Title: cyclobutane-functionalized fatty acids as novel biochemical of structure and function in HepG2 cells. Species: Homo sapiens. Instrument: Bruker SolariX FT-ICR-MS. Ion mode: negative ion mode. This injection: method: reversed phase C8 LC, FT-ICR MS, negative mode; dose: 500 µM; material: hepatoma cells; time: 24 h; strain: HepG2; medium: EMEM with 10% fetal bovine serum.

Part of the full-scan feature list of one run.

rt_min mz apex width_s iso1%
3.51 487.299 1.8e5 11 -
10.83 473.269 2.5e5 9 -
10.93 449.144 2.3e5 12 -
11.52 449.144 2.2e5 19 -
12.58 731.347 1.6e5 12 -
12.59 619.358 6.3e5 10 37
12.61 431.179 1.5e5 15 -
12.65 499.164 1.7e5 11 -
13.76 701.396 1.7e5 11 -
14.91 847.483 2.1e5 11 -
16.22 830.570 5.4e5 15 63
16.22 856.584 1.6e5 26 57
16.25 806.571 4.2e5 15 -
16.25 219.174 3.1e5 11 -
16.25 500.271 1.8e5 11 -
16.28 325.181 1.4e5 15 -
16.31 299.199 2.2e6 5 24
16.33 1060.759 2.2e5 12 71
16.34 599.400 1.6e6 13 44
16.34 1084.759 2.1e5 9 75
16.43 299.199 2.4e6 10 23
16.43 621.381 7.8e5 10 42
16.48 639.429 1.6e6 10 52
16.55 340.233 1.6e5 12 -
16.58 339.230 3.9e5 13 -
16.97 957.512 2.0e5 13 -
17.60 452.272 3.8e5 11 -
17.79 653.288 1.7e5 12 -
17.91 339.230 3.5e5 9 -
17.93 491.288 3.1e5 13 44
17.96 301.215 1.9e5 22 -
17.99 478.287 4.5e5 12 29
18.33 443.290 6.8e5 13 38
18.78 504.196 2.7e5 13 -
18.81 303.230 1.5e5 6 -
18.87 633.498 1.6e5 12 -
18.97 856.584 1.7e5 45 -
19.03 857.587 1.5e5 14 -
19.12 303.231 3.5e5 21 32
19.24 831.573 2.8e5 100 -
19.27 540.322 5.3e5 21 -
19.27 504.302 4.5e5 11 23
19.33 541.325 1.5e5 24 -
19.44 480.303 5.0e5 12 38
19.44 459.284 1.7e5 7 -
19.66 566.337 1.4e5 37 -
19.70 255.231 5.0e5 5 -
19.79 255.231 6.9e5 8 23
19.82 511.465 2.5e5 8 -
19.91 830.570 5.1e5 149 -
19.97 281.247 7.9e5 6 -
20.02 857.652 1.6e5 21 -
20.05 281.247 9.8e5 8 -
20.08 563.495 2.5e5 10 56
20.09 282.250 2.1e5 12 -
20.12 465.298 1.5e5 14 -
20.32 833.589 1.5e5 14 -
20.46 856.584 1.4e5 32 -
20.65 807.575 5.9e5 94 -
20.77 808.578 1.9e5 21 -
21.07 307.262 2.4e5 7 -
21.11 307.262 4.0e5 5 24
21.17 283.262 4.6e5 5 -
21.29 283.262 9.8e5 12 -
21.31 567.526 3.3e5 11 -
21.32 568.529 2.0e5 10 -
21.34 284.266 2.2e5 13 -
21.47 592.351 2.5e5 20 36
21.55 806.571 1.3e6 167 -
21.58 832.587 2.7e5 6 -
21.71 297.278 5.9e5 4 -
21.75 297.278 1.1e6 3 -
21.83 298.281 6.6e5 6 -
21.89 297.277 4.8e6 3 20
21.92 595.538 1.9e5 14 -
21.93 595.542 4.9e5 11 41
21.96 297.278 9.1e6 10 20
21.96 1059.841 2.8e5 12 45
21.98 596.571 2.6e5 10 -
21.99 595.556 8.6e6 10 42
21.99 297.281 6.5e5 9 14
21.99 198.528 4.6e5 10 43
21.99 617.537 2.6e5 13 -
21.99 297.284 1.5e5 9 -
22.01 297.283 2.6e5 12 34
22.01 671.068 1.4e5 27 -
22.04 1058.837 3.8e5 16 -
22.05 297.278 8.7e6 7 -
22.14 730.161 2.2e5 9 -
22.17 729.161 2.7e5 11 -
22.32 832.586 1.8e5 42 -
22.49 808.578 1.8e5 20 -
22.58 807.575 6.2e5 39 -
22.58 824.524 1.5e5 40 -
22.59 719.518 4.1e5 22 53
22.61 830.570 2.5e5 39 57
22.64 745.533 2.0e5 15 -
22.67 772.494 1.8e5 30 -
23.08 817.481 2.5e5 7 58
23.25 803.176 2.1e5 13 81
